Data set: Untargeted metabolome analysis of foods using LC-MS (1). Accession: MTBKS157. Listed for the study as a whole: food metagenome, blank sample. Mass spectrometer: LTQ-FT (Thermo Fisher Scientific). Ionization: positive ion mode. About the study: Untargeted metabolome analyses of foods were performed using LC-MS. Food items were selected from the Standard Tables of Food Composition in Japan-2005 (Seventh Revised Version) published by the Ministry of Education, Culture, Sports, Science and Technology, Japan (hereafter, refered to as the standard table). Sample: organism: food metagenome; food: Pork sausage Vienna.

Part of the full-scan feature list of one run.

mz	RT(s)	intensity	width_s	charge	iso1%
839.161	5182	3.6e4	33	-	-
273.241	5182	3.4e4	24	-	-
518.835	5182	3.4e4	34	-	-
1343.876	5182	3.2e4	29	-	-
795.493	5182	3.0e4	18	1	55
966.116	5182	2.9e4	34	-	-
671.961	5182	2.9e4	31	-	-
841.122	5182	2.5e4	31	-	-
481.777	5182	2.3e4	34	-	-
479.849	5182	2.2e4	36	-	-
840.140	5182	2.2e4	33	-	-
1129.400	5182	2.0e4	34	-	-
1118.865	5182	1.8e4	27	-	-
1065.615	5182	1.6e4	39	-	-
347.233	5184	4.3e4	15	1	18
847.062	5184	4.3e4	31	-	-
631.339	5184	4.0e4	25	1	43
846.066	5184	3.8e4	33	-	-
518.088	5184	2.8e4	33	-	-
1353.988	5184	2.7e4	31	-	-
751.768	5184	2.5e4	31	-	-
1039.619	5184	2.3e4	30	1	55
255.230	5184	2.0e4	34	-	-
750.984	5184	1.9e4	29	-	-
662.416	5184	1.8e4	15	-	-
480.811	5184	1.8e4	27	-	-
450.785	5184	1.7e4	27	-	-
542.322	5184	1.5e4	31	-	-
448.258	5184	1.5e4	31	-	-
562.950	5185	7.4e4	32	-	-
750.201	5185	7.2e4	33	-	-
614.737	5185	6.9e4	34	-	-
748.640	5185	5.8e4	27	-	-
673.218	5185	5.6e4	31	-	-
612.644	5185	5.5e4	34	-	-
690.538	5185	3.6e4	15	-	-
613.689	5185	3.5e4	36	-	-
442.389	5185	3.4e4	15	1	42
417.274	5185	2.9e4	13	-	-
613.808	5185	2.8e4	27	-	-
